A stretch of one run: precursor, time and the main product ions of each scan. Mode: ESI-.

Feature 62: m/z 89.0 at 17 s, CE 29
high (over 30%): m/z 88.7
low (up to 10%): m/z 58.9

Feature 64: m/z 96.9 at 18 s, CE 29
high (over 30%): m/z 96.8
low (up to 10%): m/z 52.7

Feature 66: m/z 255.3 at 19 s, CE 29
high (over 30%): m/z 237.0; 255.3
mid (10 to 30%): m/z 214.3; 240.9
low (up to 10%): m/z 86.5; 98.7; 111.0; 142.7; 183.2; 186.2; 190.7; 211.3; 222.8; 234.4; 237.9; 238.8; 239.5; 242.0

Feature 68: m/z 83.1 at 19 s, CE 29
high (over 30%): m/z 82.8

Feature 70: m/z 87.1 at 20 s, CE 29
high (over 30%): m/z 86.7

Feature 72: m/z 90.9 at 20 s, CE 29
high (over 30%): m/z 90.7
low (up to 10%): m/z 90.0

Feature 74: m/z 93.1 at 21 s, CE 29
high (over 30%): m/z 92.8
low (up to 10%): m/z 58.9

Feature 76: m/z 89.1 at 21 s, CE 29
high (over 30%): m/z 61.0; 70.9

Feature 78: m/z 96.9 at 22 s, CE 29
high (over 30%): m/z 96.8
low (up to 10%): m/z 52.1; 52.7

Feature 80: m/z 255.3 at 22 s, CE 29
high (over 30%): m/z 237.0; 255.2
low (up to 10%): m/z 129.4; 170.9; 181.9; 193.0; 200.0; 204.2; 209.8; 211.1; 211.9; 212.9; 220.3; 225.0; 230.8; 238.1; 240.1; 243.0

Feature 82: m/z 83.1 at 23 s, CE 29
high (over 30%): m/z 82.8

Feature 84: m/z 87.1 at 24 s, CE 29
high (over 30%): m/z 86.7

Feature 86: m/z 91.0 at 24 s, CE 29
high (over 30%): m/z 90.7
low (up to 10%): m/z 71.0; 72.0

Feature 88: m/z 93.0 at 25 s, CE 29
high (over 30%): m/z 92.8
low (up to 10%): m/z 59.9; 73.0; 89.9

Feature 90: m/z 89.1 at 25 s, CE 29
high (over 30%): m/z 88.7
low (up to 10%): m/z 87.7

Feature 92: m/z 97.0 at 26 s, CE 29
high (over 30%): m/z 96.8
low (up to 10%): m/z 52.8

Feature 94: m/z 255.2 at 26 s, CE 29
high (over 30%): m/z 236.0; 255.2
mid (10 to 30%): m/z 192.2; 236.8; 237.4
low (up to 10%): m/z 153.7; 156.9; 162.5; 170.8; 193.1; 210.1; 210.7; 214.8; 219.2; 231.8; 238.3; 241.0; 244.8

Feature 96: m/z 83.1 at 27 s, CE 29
high (over 30%): m/z 82.7

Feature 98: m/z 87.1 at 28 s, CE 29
high (over 30%): m/z 86.7

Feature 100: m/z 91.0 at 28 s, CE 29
high (over 30%): m/z 90.7
low (up to 10%): m/z 70.9

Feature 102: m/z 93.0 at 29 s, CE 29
high (over 30%): m/z 92.8
low (up to 10%): m/z 59.0; 73.9

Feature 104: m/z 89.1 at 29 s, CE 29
high (over 30%): m/z 89.0
low (up to 10%): m/z 88.2

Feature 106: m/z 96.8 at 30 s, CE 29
high (over 30%): m/z 96.7
low (up to 10%): m/z 52.7

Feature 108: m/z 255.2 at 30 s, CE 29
high (over 30%): m/z 236.9; 255.4
mid (10 to 30%): m/z 154.9; 211.0; 240.8
low (up to 10%): m/z 82.7; 126.7; 180.9; 192.8; 195.0; 196.0; 213.2; 219.1; 224.3; 226.3; 236.0; 238.3

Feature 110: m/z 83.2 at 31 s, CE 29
high (over 30%): m/z 82.7
low (up to 10%): m/z 83.7

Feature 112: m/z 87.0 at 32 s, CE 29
high (over 30%): m/z 86.8
low (up to 10%): m/z 85.9

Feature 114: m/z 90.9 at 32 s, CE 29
high (over 30%): m/z 90.7
low (up to 10%): m/z 89.9

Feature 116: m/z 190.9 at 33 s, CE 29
high (over 30%): m/z 110.7; 172.8

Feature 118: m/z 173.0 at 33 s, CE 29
high (over 30%): m/z 110.8; 128.8
low (up to 10%): m/z 84.9

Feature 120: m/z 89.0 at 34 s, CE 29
high (over 30%): m/z 88.8
low (up to 10%): m/z 87.7

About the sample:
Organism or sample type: Nicotiana tabacum
Preparation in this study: Lyophilized leaf (6 mg) extracted in methanol with recovery standards on a MicroLab STAR system; split for LC and GC. LC-MS on Thermo LTQ in positive and negative ion modes.
Method: LC-MS negative ion mode, Thermo LTQ
Material: leaf
Strain: White Burley
Dataset: M-CMV infected Nicotiana tabacum
